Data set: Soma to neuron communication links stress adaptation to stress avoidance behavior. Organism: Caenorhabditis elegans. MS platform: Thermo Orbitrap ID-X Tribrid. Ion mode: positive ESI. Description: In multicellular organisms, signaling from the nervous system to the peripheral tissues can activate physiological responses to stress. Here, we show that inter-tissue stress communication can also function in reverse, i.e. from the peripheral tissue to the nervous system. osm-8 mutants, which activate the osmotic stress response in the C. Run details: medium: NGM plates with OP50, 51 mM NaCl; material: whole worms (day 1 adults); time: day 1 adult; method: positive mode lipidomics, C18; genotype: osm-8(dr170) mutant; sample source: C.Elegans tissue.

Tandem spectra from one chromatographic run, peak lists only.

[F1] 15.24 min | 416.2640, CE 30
strong (>30%): 59.060 88.112 102.127 111.837 139.323 165.785

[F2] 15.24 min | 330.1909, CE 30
strong (>30%): 63.696 64.729 77.653 88.112 107.092 204.262 277.518

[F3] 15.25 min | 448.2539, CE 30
strong (>30%): 59.060 88.112
medium (5-30%): 72.097 387.395

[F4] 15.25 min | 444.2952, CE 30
strong (>30%): 59.060 60.080 87.096 88.112 102.127 150.102 384.272

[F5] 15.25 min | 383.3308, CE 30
strong (>30%): 383.331
medium (5-30%): 59.060 88.112 89.103 137.133 271.815

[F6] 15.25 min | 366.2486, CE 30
strong (>30%): 53.993 137.097 284.294

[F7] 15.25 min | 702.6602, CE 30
strong (>30%): 89.059 133.086 311.258 325.275
medium (5-30%): 161.876

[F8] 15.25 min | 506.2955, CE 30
strong (>30%): 59.061 84.076 88.112 120.925 437.716 503.480

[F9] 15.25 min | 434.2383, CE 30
strong (>30%): 55.377 56.541 57.669 59.060 74.414 80.502 88.112 136.713 178.455 397.655

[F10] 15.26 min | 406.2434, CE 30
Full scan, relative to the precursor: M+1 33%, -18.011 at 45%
strong (>30%): 70.089 88.112 242.836 271.182 280.733

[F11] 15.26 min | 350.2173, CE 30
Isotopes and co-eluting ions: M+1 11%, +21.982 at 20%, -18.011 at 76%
strong (>30%): 54.791 65.805

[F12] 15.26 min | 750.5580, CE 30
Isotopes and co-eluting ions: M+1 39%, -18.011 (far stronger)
strong (>30%): 88.112
medium (5-30%): 85.731 90.697 105.491 143.004 318.593 340.922
weak (<5%): 139.326 285.502

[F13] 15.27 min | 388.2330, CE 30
strong (>30%): 88.112
medium (5-30%): 59.060 69.004 216.883 223.189 358.848

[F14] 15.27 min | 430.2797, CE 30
strong (>30%): 54.118 67.428 88.112 113.645 131.180 180.675 205.741 281.907 350.588 355.074

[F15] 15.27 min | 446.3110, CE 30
strong (>30%): 88.112 125.062 350.415 385.679

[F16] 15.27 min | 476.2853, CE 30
strong (>30%): 59.060 155.141 238.242 324.971 363.392

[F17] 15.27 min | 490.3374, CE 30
strong (>30%): 59.060 88.112 182.082 422.263
medium (5-30%): 113.060

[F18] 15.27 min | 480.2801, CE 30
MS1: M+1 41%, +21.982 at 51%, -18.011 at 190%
strong (>30%): 80.976 88.112 137.097 214.893 463.252

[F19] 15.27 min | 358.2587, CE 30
strong (>30%): 53.131 61.452 88.005 88.112 110.857
medium (5-30%): 55.616 91.555

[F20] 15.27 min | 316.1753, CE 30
strong (>30%): 88.112 107.942 115.906 144.918 298.056 311.719

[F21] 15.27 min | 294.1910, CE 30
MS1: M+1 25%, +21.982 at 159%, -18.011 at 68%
strong (>30%): 56.078 59.002 112.076 168.845

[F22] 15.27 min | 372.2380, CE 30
strong (>30%): 88.112 102.128 183.337

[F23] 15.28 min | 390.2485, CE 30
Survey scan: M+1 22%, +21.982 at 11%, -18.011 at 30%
strong (>30%): 149.023
medium (5-30%): 71.085 88.112 167.035

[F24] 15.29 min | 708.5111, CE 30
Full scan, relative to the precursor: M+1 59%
strong (>30%): 495.264 551.327 607.389
medium (5-30%): 125.131 321.015 439.205 496.275 608.393 663.457

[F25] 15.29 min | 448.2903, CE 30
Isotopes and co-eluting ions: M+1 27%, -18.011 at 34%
strong (>30%): 59.060 88.112 212.119 222.932

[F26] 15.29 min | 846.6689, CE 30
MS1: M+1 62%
strong (>30%): 184.073
medium (5-30%): 788.622
weak (<5%): 618.556

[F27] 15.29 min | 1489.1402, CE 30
strong (>30%): 591.535 617.550
medium (5-30%): 184.072 592.537 618.554
weak (<5%): 265.253 418.934 590.565 619.562

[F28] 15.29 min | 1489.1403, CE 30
strong (>30%): 589.558 591.534 617.547 618.554
medium (5-30%): 235.992 281.845 292.346 590.557 1182.965

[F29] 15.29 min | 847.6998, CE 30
strong (>30%): 184.073
medium (5-30%): 185.077 789.621
weak (<5%): 93.085 179.117 186.813 328.178

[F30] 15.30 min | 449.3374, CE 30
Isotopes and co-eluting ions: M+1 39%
strong (>30%): 59.060
medium (5-30%): 52.975 58.270 58.851 85.602 100.411 104.559 107.624 182.296 261.743

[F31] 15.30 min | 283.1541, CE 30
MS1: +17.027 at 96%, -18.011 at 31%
strong (>30%): 58.745 60.497 73.954 118.479

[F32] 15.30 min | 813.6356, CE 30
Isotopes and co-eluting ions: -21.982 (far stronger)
strong (>30%): 184.073
medium (5-30%): 630.571 754.562
weak (<5%): 86.096 629.570 753.565 813.636

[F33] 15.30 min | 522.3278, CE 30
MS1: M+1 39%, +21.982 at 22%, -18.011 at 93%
strong (>30%): 117.094 133.016 140.016 160.972 223.223

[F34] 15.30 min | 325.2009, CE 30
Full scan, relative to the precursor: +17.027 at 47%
strong (>30%): 50.473 54.017 75.603 121.101

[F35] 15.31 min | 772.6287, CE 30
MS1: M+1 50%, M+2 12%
strong (>30%): 184.073 250.253
medium (5-30%): 238.253 574.555
weak (<5%): 86.096 185.076 251.258 268.263 562.555 576.571 592.565

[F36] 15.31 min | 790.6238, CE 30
strong (>30%): 184.073
medium (5-30%): 185.077
weak (<5%): 86.096

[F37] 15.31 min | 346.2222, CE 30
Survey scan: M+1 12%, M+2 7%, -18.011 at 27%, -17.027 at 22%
strong (>30%): 82.578 88.112 327.377 341.555

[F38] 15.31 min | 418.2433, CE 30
strong (>30%): 51.540 88.112 110.370 118.814 138.412 138.620 356.461 407.957

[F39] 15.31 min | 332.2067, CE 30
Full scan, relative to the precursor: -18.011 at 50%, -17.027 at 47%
strong (>30%): 88.112 120.948 123.080 150.044 249.145 317.277

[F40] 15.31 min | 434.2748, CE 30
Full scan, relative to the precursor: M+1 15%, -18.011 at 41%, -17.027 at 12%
strong (>30%): 59.060 74.096 88.112 126.892 228.811

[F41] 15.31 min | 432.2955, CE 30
strong (>30%): 59.060 88.112
medium (5-30%): 78.785 81.397 81.444 145.045 293.459

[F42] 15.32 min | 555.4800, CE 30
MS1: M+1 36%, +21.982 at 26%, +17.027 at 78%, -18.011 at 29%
strong (>30%): 59.060 79.038 89.060 133.086 185.099 203.110

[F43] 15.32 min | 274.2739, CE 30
strong (>30%): 274.274
medium (5-30%): 111.080 113.059 193.122 211.132

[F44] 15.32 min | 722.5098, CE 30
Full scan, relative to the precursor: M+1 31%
strong (>30%): 85.114 259.777 376.526 599.668

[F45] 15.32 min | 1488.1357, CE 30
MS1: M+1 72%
strong (>30%): 589.554 617.550
medium (5-30%): 157.881 537.511 545.907 590.564 930.047

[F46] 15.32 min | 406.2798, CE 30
strong (>30%): 54.622 75.191 107.362 117.667 184.246 193.597 222.899 340.367

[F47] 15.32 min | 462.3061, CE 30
strong (>30%): 59.060 88.112 99.044 102.127

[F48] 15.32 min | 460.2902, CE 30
strong (>30%): 88.112 119.084 159.065 270.087 383.319
medium (5-30%): 219.090

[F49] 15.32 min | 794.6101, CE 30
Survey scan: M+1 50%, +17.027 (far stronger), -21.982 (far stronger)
strong (>30%): 794.611
medium (5-30%): 132.138 184.074 186.078
weak (<5%): 185.076 735.526

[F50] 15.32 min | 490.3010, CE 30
strong (>30%): 59.060 88.112 462.485
medium (5-30%): 64.078

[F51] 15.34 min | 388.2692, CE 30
strong (>30%): 88.112
medium (5-30%): 54.009 93.981 159.060

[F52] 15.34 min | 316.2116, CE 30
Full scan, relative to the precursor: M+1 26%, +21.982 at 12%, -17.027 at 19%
strong (>30%): 57.361 66.515 91.318 102.091 316.213

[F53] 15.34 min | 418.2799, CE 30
strong (>30%): 59.060 88.113 123.080 346.921

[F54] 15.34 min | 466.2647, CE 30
strong (>30%): 53.899 88.112 384.198

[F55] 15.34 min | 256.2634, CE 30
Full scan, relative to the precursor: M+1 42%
strong (>30%): 256.263
medium (5-30%): 54.166 97.300 207.290

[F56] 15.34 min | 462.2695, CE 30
strong (>30%): 56.158 88.112 129.521 144.157 388.149

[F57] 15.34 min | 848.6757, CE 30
strong (>30%): 184.073
medium (5-30%): 112.832 134.725 185.077 213.570 601.503

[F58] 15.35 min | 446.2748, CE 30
strong (>30%): 88.112
medium (5-30%): 102.128 114.917 273.103

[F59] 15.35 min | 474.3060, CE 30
strong (>30%): 52.268 59.060 67.485 69.237 83.709 88.112 169.529 266.921

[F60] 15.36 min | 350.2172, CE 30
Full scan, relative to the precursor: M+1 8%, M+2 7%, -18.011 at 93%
strong (>30%): 85.107 113.060 141.063 278.231

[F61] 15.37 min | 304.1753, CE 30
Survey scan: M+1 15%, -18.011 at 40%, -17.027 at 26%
strong (>30%): 58.754 92.856 182.770 258.122

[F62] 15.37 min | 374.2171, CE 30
strong (>30%): 74.096 88.112 102.127 201.099

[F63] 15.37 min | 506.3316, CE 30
strong (>30%): 59.060 88.112
medium (5-30%): 161.296 188.653 247.099
